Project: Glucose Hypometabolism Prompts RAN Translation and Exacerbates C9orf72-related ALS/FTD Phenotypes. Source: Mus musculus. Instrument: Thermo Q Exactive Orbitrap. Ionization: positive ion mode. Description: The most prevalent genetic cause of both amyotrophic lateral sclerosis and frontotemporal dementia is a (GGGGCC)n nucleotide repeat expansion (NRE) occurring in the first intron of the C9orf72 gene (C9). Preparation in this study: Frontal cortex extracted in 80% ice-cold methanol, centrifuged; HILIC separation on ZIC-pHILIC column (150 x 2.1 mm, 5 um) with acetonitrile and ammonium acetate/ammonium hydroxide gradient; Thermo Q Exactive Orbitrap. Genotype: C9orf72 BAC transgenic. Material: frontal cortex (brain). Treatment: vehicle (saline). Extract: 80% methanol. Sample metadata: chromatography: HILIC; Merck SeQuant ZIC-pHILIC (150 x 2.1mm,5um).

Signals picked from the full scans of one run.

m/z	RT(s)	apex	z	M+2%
123.055	305	1.4e6	-	-
102.127	305	3.6e5	-	-
171.112	306	7.6e5	-	-
480.193	308	4.7e5	-	-
268.079	308	4.2e5	-	-
247.166	310	1.4e6	1	-
268.083	310	6.8e5	-	-
104.070	310	3.5e5	-	-
543.184	311	5.5e5	1	-
268.103	312	2.9e8	1	1
479.190	312	2.3e6	-	-
294.099	312	6.4e5	1	-
234.076	312	4.3e5	-	-
180.137	313	2.5e6	1	-
118.086	313	8.7e5	-	-
312.109	313	4.9e5	-	-
309.129	313	4.4e5	-	-
236.163	317	1.4e6	-	-
128.953	318	3.2e5	-	-
83.060	320	5.4e6	1	-
81.044	320	1.6e6	-	-
172.132	320	1.3e6	1	-
177.088	322	5.0e5	1	-
229.154	322	3.2e5	1	-
136.061	323	3.9e7	1	-
118.086	323	8.3e5	-	-
137.058	323	7.3e5	1	-
114.091	324	1.1e6	-	-
113.070	324	5.3e5	-	-
83.060	325	4.7e6	-	-
123.055	327	1.3e6	-	-
104.070	328	3.1e5	-	-
114.061	332	3.4e5	-	-
114.091	334	1.0e6	-	-
124.086	334	5.4e5	-	-
130.086	336	7.0e5	-	-
228.121	336	4.1e5	-	-
114.066	337	7.7e7	1	-
227.124	337	1.9e7	1	-
115.069	337	3.5e6	1	-
136.048	337	1.5e6	1	-
172.119	337	1.5e6	1	-
115.063	337	8.8e5	1	-
146.117	338	6.1e6	1	-
114.069	340	3.4e5	1	80
130.086	341	8.7e5	1	-
114.062	342	4.4e5	-	-
83.060	346	3.5e6	-	-
144.982	346	3.6e5	-	-
218.138	349	1.3e7	1	1
102.127	349	9.3e5	1	-
158.117	352	2.0e6	1	-
138.054	354	8.1e5	1	-
143.081	354	3.1e5	1	-
241.154	355	3.9e6	1	1
104.070	357	6.3e5	1	-
234.076	357	5.7e5	1	5
118.086	358	9.3e5	-	-
159.027	358	3.8e5	-	-
81.044	359	1.4e6	-	-
229.154	361	1.4e6	1	-
166.122	362	4.0e5	1	-
171.112	363	9.1e5	-	-
123.055	365	1.4e6	-	-
114.091	365	1.2e6	-	-
158.153	365	8.2e5	-	-
139.050	365	6.5e5	1	-
310.146	365	3.4e5	1	-
250.104	367	3.3e5	-	-
104.070	368	4.9e5	-	-
137.045	370	5.4e7	1	-
159.027	370	1.3e7	1	-
200.053	370	3.6e6	1	-
175.001	370	3.2e6	1	7
271.073	370	1.2e6	1	5
178.072	370	1.2e6	1	-
273.083	370	8.6e5	1	-
138.042	370	7.6e5	1	-
116.107	371	3.6e5	1	-
311.039	372	3.2e5	1	8
295.065	373	4.7e6	1	1
181.009	373	5.2e5	1	-
137.041	373	3.3e5	-	-
195.098	375	1.4e6	1	-
102.066	381	4.6e5	1	-
178.122	384	1.3e6	1	-
182.080	385	8.0e5	1	-
144.101	389	2.0e6	1	-
196.132	391	2.7e6	1	-
262.164	392	2.8e6	1	1
165.050	393	4.5e5	-	-
166.086	395	1.6e7	1	-
120.080	395	3.5e6	1	-
118.086	395	9.3e5	-	-
268.103	395	6.5e5	-	-
76.075	396	1.2e6	1	-
207.112	396	3.9e5	1	-
118.122	400	2.0e6	1	-
204.114	402	1.4e6	1	-
118.086	402	8.4e5	-	-
